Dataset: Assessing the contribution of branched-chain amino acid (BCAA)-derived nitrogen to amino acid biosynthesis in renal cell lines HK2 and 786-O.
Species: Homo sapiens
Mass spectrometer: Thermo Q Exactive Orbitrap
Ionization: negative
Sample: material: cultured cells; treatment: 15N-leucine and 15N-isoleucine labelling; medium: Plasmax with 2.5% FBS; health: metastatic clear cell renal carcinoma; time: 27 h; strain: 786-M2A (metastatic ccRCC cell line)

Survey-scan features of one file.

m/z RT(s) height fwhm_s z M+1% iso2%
378.873 1045 1.2e5 9 - - -
394.850 1046 7.8e5 19 - - -
434.843 1046 5.7e5 19 - - -
129.092 1046 5.3e5 51 - - -
330.880 1046 3.8e5 9 - - -
180.970 1046 3.2e5 11 - - -
228.968 1046 2.8e5 11 - - -
134.973 1046 2.3e5 6 - - -
480.852 1046 2.1e5 11 - - -
162.954 1047 9.3e5 20 - - -
228.922 1047 9.1e5 19 - - -
314.918 1047 6.7e5 15 - - -
186.972 1047 6.1e5 24 - - -
334.879 1047 5.0e5 16 - - -
400.846 1047 4.5e5 14 - - -
266.929 1047 3.3e5 14 - - -
580.311 1047 2.4e5 11 - - -
227.947 1047 1.5e5 20 - - -
352.861 1047 1.3e5 9 - - -
400.953 1047 1.2e5 9 - - -
231.942 1047 1.0e5 9 - - -
150.962 1049 9.5e5 24 - - -
344.876 1049 9.0e5 14 - - -
162.967 1049 8.9e5 19 - - -
303.909 1049 7.7e5 14 - - -
101.989 1049 7.4e5 27 - - -
228.957 1049 6.5e5 23 - - -
295.405 1049 6.4e5 14 - - -
334.917 1049 6.0e5 16 - - -
522.862 1049 6.0e5 11 - - -
311.891 1049 5.4e5 20 - - -
162.939 1049 5.3e5 14 - - -
686.275 1049 4.9e5 11 - - -
643.796 1049 4.7e5 10 - - -
683.438 1049 4.5e5 9 - - -
508.848 1049 4.5e5 10 - - -
523.819 1049 4.3e5 9 - - -
294.920 1049 3.9e5 7 - - -
244.963 1049 3.5e5 15 - - -
574.819 1049 3.5e5 11 - - -
122.972 1049 3.4e5 25 - - -
142.996 1049 2.7e5 9 - - -
100.219 1049 2.5e5 11 - - -
188.912 1049 2.5e5 11 - - -
576.801 1049 2.3e5 10 - - -
334.962 1049 1.2e5 10 - - -
91.996 1049 9.4e4 25 - - -
666.279 1050 7.8e5 10 2 86 -
397.860 1050 7.6e5 19 - - -
417.856 1050 7.4e5 11 - - -
555.824 1050 6.9e5 11 - - -
450.842 1050 6.8e5 14 - - -
707.769 1050 6.7e5 13 - - -
388.887 1050 6.6e5 10 - - -
696.778 1050 6.5e5 13 - - -
164.978 1050 6.2e5 22 - - -
568.832 1050 6.1e5 14 - - -
719.262 1050 6.1e5 9 2 117 -
162.965 1050 5.8e5 16 - - -
230.947 1050 4.5e5 20 - - -
436.844 1050 3.9e5 16 - - -
162.979 1050 3.8e5 13 - - -
138.999 1050 3.7e5 6 - - -
162.950 1050 3.5e5 18 - - -
100.975 1050 3.4e5 13 - - -
321.914 1050 3.4e5 6 - - -
739.258 1050 3.2e5 9 - - -
199.955 1050 3.0e5 13 - - -
710.270 1050 2.8e5 8 - - -
191.950 1050 2.7e5 11 - - -
100.995 1050 2.4e5 23 - - -
315.401 1050 2.3e5 9 - - -
637.292 1050 2.2e5 6 - - -
83.726 1050 1.6e5 16 - - -
354.925 1050 1.6e5 14 - - -
169.968 1050 1.4e5 14 - - -
188.925 1050 1.2e5 10 - - -
147.962 1050 1.1e5 11 - - -
213.971 1050 1.1e5 9 - - -
470.837 1050 1.1e5 16 - - -
304.900 1050 9.8e4 14 - - -
613.297 1051 8.3e5 11 - - -
291.895 1051 8.2e5 16 - - -
633.293 1051 7.3e5 9 2 74 -
408.883 1051 6.4e5 8 - - -
462.868 1051 6.0e5 14 - - -
82.974 1051 5.4e5 19 - - -
588.834 1051 4.4e5 10 - - -
187.955 1051 4.3e5 13 - - -
359.891 1051 4.1e5 13 - - -
431.868 1051 4.1e5 15 - - -
258.909 1051 3.9e5 6 - - -
271.938 1051 2.5e5 11 - - -
601.805 1052 9.5e5 11 - - -
168.972 1052 9.4e5 25 - - -
364.873 1052 8.7e5 16 - - -
100.001 1052 8.1e5 19 - - -
99.006 1052 5.9e5 24 - - -
211.952 1052 5.7e5 14 - - -
621.814 1052 5.7e5 10 - - -
